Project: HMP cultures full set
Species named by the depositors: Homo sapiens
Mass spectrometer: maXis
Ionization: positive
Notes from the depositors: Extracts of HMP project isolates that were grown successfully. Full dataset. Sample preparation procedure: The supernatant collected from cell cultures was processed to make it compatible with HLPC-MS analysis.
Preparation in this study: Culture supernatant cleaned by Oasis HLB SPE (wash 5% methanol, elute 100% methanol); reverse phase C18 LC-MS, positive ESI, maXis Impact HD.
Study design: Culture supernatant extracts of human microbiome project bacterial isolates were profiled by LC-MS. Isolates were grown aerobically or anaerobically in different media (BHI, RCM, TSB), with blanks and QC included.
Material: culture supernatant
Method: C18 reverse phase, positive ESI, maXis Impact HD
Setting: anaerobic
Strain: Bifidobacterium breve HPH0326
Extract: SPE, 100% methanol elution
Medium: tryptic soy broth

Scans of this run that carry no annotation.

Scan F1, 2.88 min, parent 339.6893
[86.0927 [18] 116.0660 [80] 117.0674 [5] 120.0515 [4] 156.0766 [7] 167.0655 [5] 168.0715 [6] 183.0835 [10] 185.0993 [36] 186.1032 [7] 195.0847 [20] 196.0828 [5] 197.0976 [7] 212.1095 [100] 213.1140 [18] 223.0756 [9] 280.1654 [5] 325.1898 [25]]

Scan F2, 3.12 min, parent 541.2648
[86.0963 [13] 116.0682 [22] 152.0701 [27] 180.1007 [47] 182.1149 [18] 183.1171 [12] 195.1493 [17] 215.1342 [16] 223.1436 [100] 224.1478 [16] 228.1315 [10] 229.1581 [25] 251.1390 [78] 252.1440 [11] 279.1333 [67] 538.2695 [11] 539.2391 [10] 541.2593 [22]]

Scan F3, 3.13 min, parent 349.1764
[86.0958 [10] 120.0437 [7] 120.0790 [100] 121.0852 [10] 146.0580 [6] 147.0454 [5] 156.0430 [10] 156.1020 [21] 156.1362 [7] 166.0860 [76] 176.0316 [5] 186.1295 [5] 215.1186 [7] 236.1330 [6] 252.1195 [6] 311.0623 [6] 347.2145 [6] 349.1716 [62]]

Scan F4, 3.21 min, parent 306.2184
[86.0990 [6] 109.0805 [9] 126.0574 [4] 131.0874 [4] 137.0709 [24] 165.1378 [17] 166.1391 [6] 181.1322 [6] 189.0716 [7] 194.1402 [10] 201.0148 [4] 206.0993 [5] 209.1628 [4] 233.0712 [4] 247.1303 [6] 278.2185 [22] 298.1173 [4] 306.2162 [100]]

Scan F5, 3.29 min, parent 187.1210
[85.0714 [8] 95.0356 [10] 115.0557 [9] 117.9633 [8] 130.8485 [5] 131.0503 [4] 138.0267 [7] 143.0567 [12] 145.1056 [7] 146.9668 [8] 152.0249 [13] 163.0652 [11] 163.1139 [10] 173.0912 [17] 176.0595 [13] 181.1243 [7] 187.1221 [100]]

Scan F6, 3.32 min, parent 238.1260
[109.0960 [5] 125.0689 [6] 126.0551 [11] 144.9979 [6] 149.0208 [4] 152.0511 [4] 156.9766 [8] 166.0467 [5] 168.0657 [5] 172.0323 [4] 190.0626 [9] 204.0888 [8] 206.0974 [5] 208.0368 [5] 220.1114 [4] 231.0894 [5] 234.0439 [4] 238.1277 [100]]

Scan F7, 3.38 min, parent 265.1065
[130.0515 [8] 133.0665 [11] 144.9799 [8] 149.0701 [9] 152.0910 [9] 153.0989 [11] 166.1292 [7] 168.0336 [10] 173.1551 [12] 187.1294 [8] 189.0390 [9] 191.9960 [7] 194.1195 [9] 202.9021 [12] 223.0709 [11] 230.1078 [8] 248.7510 [9] 265.1051 [100]]

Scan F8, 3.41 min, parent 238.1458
[117.0667 [7] 119.0837 [9] 121.0892 [13] 148.0747 [12] 149.1360 [11] 150.1252 [8] 163.0947 [7] 175.1509 [9] 177.1303 [8] 178.1255 [70] 179.1309 [9] 195.0049 [9] 197.1296 [9] 219.7639 [5] 223.1097 [16] 224.9863 [9] 227.1106 [19] 238.1447 [100]]

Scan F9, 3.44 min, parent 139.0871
[97.9919 [5] 99.9486 [5] 110.0606 [11] 121.0766 [5] 122.0314 [9] 139.0880 [100]]

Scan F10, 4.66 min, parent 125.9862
[84.0846 [11] 84.9595 [100] 108.0314 [8] 108.0451 [11] 109.0374 [14] 120.9653 [18]]

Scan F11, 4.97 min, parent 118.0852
[92.9474 [13] 94.9419 [11] 104.9394 [8] 105.0698 [9] 118.0841 [100]]

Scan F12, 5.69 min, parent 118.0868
[74.9243 [6] 76.9319 [14] 118.0879 [100]]

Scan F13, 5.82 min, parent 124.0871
[83.0574 [7] 124.0869 [100]]

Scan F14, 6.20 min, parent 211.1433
[86.0948 [26] 98.0590 [8] 113.0607 [4] 114.0932 [4] 115.0901 [7] 118.0736 [5] 125.9666 [4] 153.0675 [3] 153.8614 [3] 153.8891 [3] 154.0795 [5] 155.1519 [5] 160.0852 [3] 211.1420 [100]]

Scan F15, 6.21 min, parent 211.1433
[85.0638 [7] 86.0942 [32] 98.0575 [3] 99.0634 [8] 114.0898 [9] 127.0809 [5] 138.1283 [10] 153.0612 [5] 154.0700 [18] 156.1558 [6] 180.0374 [5] 183.1410 [5] 187.0700 [6] 211.1419 [100]]

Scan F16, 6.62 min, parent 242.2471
[83.0812 [6] 83.9159 [5] 84.9850 [7] 86.0941 [12] 97.0967 [8] 98.0611 [16] 118.9685 [15] 126.0794 [11] 133.1061 [12] 156.8898 [10] 160.9500 [10] 182.1483 [8] 195.0729 [5] 197.1271 [5] 202.9795 [5] 224.2365 [12] 242.2507 [100]]

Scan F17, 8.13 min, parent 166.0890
[83.0624 [16] 104.0561 [8] 112.1001 [12] 120.0810 [100] 121.0930 [13] 123.0903 [14] 125.0801 [23] 126.9614 [11] 139.0491 [6] 149.0608 [8] 149.0841 [8] 149.1082 [6]]

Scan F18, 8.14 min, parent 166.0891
[83.0573 [7] 107.0440 [7] 117.0434 [5] 120.0798 [100] 121.0839 [6] 124.0825 [11] 125.0707 [7] 138.0577 [8] 139.1310 [5] 148.0904 [6] 166.0922 [39]]

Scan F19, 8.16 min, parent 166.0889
[83.0600 [8] 120.0788 [100] 121.1000 [11] 122.0790 [13] 124.0863 [36] 125.0811 [18] 148.0842 [16] 149.0806 [23] 164.1143 [8] 166.0901 [36]]

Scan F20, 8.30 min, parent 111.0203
[76.9317 [8] 78.9997 [44] 79.9950 [8] 84.9960 [7] 88.0038 [100] 89.9974 [7] 93.0444 [7] 97.0098 [32] 98.0012 [20] 100.0139 [6] 101.0111 [7] 106.0140 [23] 109.0158 [5]]

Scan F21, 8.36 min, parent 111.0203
[78.9996 [44] 79.9982 [9] 88.0043 [100] 96.0673 [7] 97.0109 [62] 97.9968 [16] 100.0112 [16] 106.0165 [13]]

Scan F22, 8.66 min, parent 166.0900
[83.0582 [15] 84.0639 [5] 84.1195 [3] 97.0749 [12] 108.0604 [5] 113.0348 [5] 120.0807 [100] 121.0838 [11] 121.9776 [3] 123.0894 [7] 124.0861 [28] 125.0830 [15] 125.8427 [6] 137.1347 [5] 138.0912 [5] 138.1309 [5] 148.0873 [12] 164.0657 [4]]

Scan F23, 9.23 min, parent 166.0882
[82.0624 [5] 83.0605 [7] 84.0450 [3] 84.0642 [4] 93.0695 [5] 120.0801 [100] 121.0854 [6] 123.0765 [4] 124.0593 [4] 124.0875 [30] 125.0749 [5] 125.0915 [8] 126.0486 [4] 126.0667 [8] 148.0665 [5] 148.0869 [10] 149.0713 [3] 150.0947 [3]]

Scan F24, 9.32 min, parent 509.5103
[109.1016 [7] 193.1008 [3] 226.2197 [14] 243.2457 [7] 253.2679 [18] 254.2532 [68] 255.2521 [13] 271.2781 [61] 272.2828 [12] 281.3001 [30] 282.2828 [100] 283.2867 [13] 284.2935 [4] 299.3108 [49] 300.3093 [5] 309.3263 [3] 310.3167 [17] 509.5134 [43]]

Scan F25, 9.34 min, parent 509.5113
[225.2381 [11] 226.2162 [37] 243.2434 [18] 253.2664 [25] 254.2523 [100] 255.2595 [8] 271.2762 [61] 281.2998 [25] 282.2846 [77] 283.2881 [14] 299.3098 [48] 309.3297 [14] 310.3178 [34] 311.3242 [14] 327.3441 [11] 328.3396 [6] 491.5065 [10] 509.5104 [57]]

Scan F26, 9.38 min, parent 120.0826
[100.0112 [10] 103.0511 [27] 105.0721 [16] 106.0124 [5] 120.0829 [100]]

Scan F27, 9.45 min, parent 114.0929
[81.0043 [14] 81.9974 [12] 85.0445 [21] 95.0611 [10] 96.0808 [13] 99.0128 [11] 100.0057 [10] 108.0168 [13] 114.0925 [100]]

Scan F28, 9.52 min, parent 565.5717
[281.2996 [29] 282.2379 [5] 282.2834 [100] 283.2893 [22] 299.3099 [42] 300.3145 [4] 309.3318 [24] 310.3157 [89] 311.3199 [19] 327.3432 [30] 328.3433 [9] 547.5745 [6] 565.5756 [60]]

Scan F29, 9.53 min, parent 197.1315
[94.0656 [4] 98.0614 [6] 109.0528 [6] 113.1083 [7] 114.0939 [11] 122.0952 [5] 124.0552 [7] 137.0593 [9] 138.0919 [5] 138.1106 [4] 140.0692 [12] 154.0739 [9] 161.0461 [6] 169.1251 [8] 179.1281 [4] 195.1133 [4] 197.1299 [100]]

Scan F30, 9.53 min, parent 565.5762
[281.2992 [29] 282.2831 [76] 283.2853 [20] 299.3092 [46] 300.3162 [11] 309.3306 [27] 310.3160 [100] 311.3181 [24] 327.3388 [39] 328.3434 [13] 547.5627 [4] 548.3978 [4] 565.5750 [63]]

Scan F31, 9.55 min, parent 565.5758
[281.3002 [30] 282.2836 [95] 283.2879 [17] 284.2875 [3] 299.3109 [41] 300.3136 [9] 309.3322 [23] 310.3163 [100] 311.3204 [21] 312.3256 [4] 327.3416 [34] 328.3443 [9] 565.5764 [84]]

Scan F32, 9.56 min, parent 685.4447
[125.0953 [1] 137.0958 [1] 189.1595 [1] 251.0864 [1] 255.1226 [1] 311.3069 [1] 312.9489 [1] 328.0809 [1] 353.9663 [1] 457.2126 [1] 497.2780 [1] 504.9018 [1] 608.3875 [1] 659.1242 [1] 669.7136 [1] 681.9451 [1] 683.3544 [1] 685.4459 [100]]

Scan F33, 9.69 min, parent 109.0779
[82.0662 [6] 83.0608 [6] 83.9975 [6] 88.0065 [11] 97.0062 [4] 109.0769 [100]]

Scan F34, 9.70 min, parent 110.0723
[78.9987 [14] 83.0620 [9] 84.9456 [6] 84.9956 [10] 88.0061 [38] 89.0015 [10] 97.0101 [34] 97.9980 [13] 100.0152 [9] 106.0173 [9] 110.0749 [100]]

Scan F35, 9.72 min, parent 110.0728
[89.0065 [9] 97.0095 [33] 100.0186 [8] 106.0155 [9] 110.0729 [100]]

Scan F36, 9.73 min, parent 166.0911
[79.0582 [5] 81.0430 [5] 83.0586 [8] 93.0698 [5] 103.0551 [4] 109.0722 [8] 120.0823 [100] 121.0831 [16] 123.8486 [4] 124.0882 [26] 125.0558 [6] 125.0852 [28] 125.1055 [14] 131.0480 [6] 132.0518 [7] 148.0984 [12] 149.0604 [12] 150.0976 [8]]

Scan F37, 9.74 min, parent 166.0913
[83.0585 [8] 84.0436 [16] 93.0724 [5] 107.0562 [12] 110.1035 [8] 115.9660 [4] 120.0814 [100] 121.0865 [10] 124.0561 [10] 124.0897 [34] 125.0756 [27] 126.1027 [5] 131.0499 [6] 137.1120 [9] 139.1257 [13] 148.0882 [22] 149.0635 [9] 150.0889 [5]]

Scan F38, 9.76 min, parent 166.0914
[84.0460 [6] 84.0834 [7] 91.0600 [4] 97.0546 [6] 120.0829 [100] 123.0670 [5] 123.0807 [7] 124.0882 [49] 125.0863 [16] 126.0795 [5] 137.1075 [5] 138.1050 [3] 148.1001 [7] 149.0648 [5] 149.1063 [6] 154.0775 [7]]

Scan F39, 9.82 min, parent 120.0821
[88.0049 [10] 95.0565 [8] 103.0557 [16] 105.0710 [20] 120.0831 [100]]

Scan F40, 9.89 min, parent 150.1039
[80.9507 [21] 82.0640 [14] 83.0666 [10] 97.0638 [10] 109.0768 [12] 110.0622 [9] 111.0531 [11] 116.9692 [7] 124.0887 [7] 126.9738 [8] 133.0788 [21] 134.1002 [7] 135.0671 [9] 150.1024 [100]]

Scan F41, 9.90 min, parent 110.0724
[78.9990 [6] 82.0490 [5] 83.0614 [8] 88.0041 [3] 97.0092 [6] 110.0726 [100]]

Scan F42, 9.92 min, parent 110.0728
[83.9984 [6] 88.0058 [15] 93.0438 [5] 94.0415 [4] 97.0202 [8] 110.0721 [100]]

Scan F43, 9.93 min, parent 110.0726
[79.0014 [9] 83.9959 [5] 92.0503 [4] 93.0477 [6] 97.0074 [5] 98.0078 [6] 100.0116 [5] 110.0721 [100]]

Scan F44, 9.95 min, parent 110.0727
[88.0033 [5] 93.0457 [7] 97.0169 [5] 110.0718 [100]]

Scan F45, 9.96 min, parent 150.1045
[82.9445 [10] 107.0488 [19] 109.0577 [9] 109.0815 [15] 110.0813 [32] 122.0822 [19] 123.0834 [10] 124.0831 [12] 133.0771 [4] 150.1038 [100]]

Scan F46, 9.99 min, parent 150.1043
[81.0606 [8] 82.0652 [8] 90.9766 [5] 108.9031 [5] 109.0789 [16] 110.0735 [7] 119.0597 [8] 121.0796 [7] 124.0881 [12] 132.0810 [9] 133.0744 [15] 135.0684 [11] 135.0913 [16] 136.1040 [13] 150.1031 [100]]

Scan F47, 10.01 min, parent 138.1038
[81.0722 [4] 96.0793 [3] 97.0764 [6] 109.0759 [4] 122.0716 [7] 138.1047 [100]]
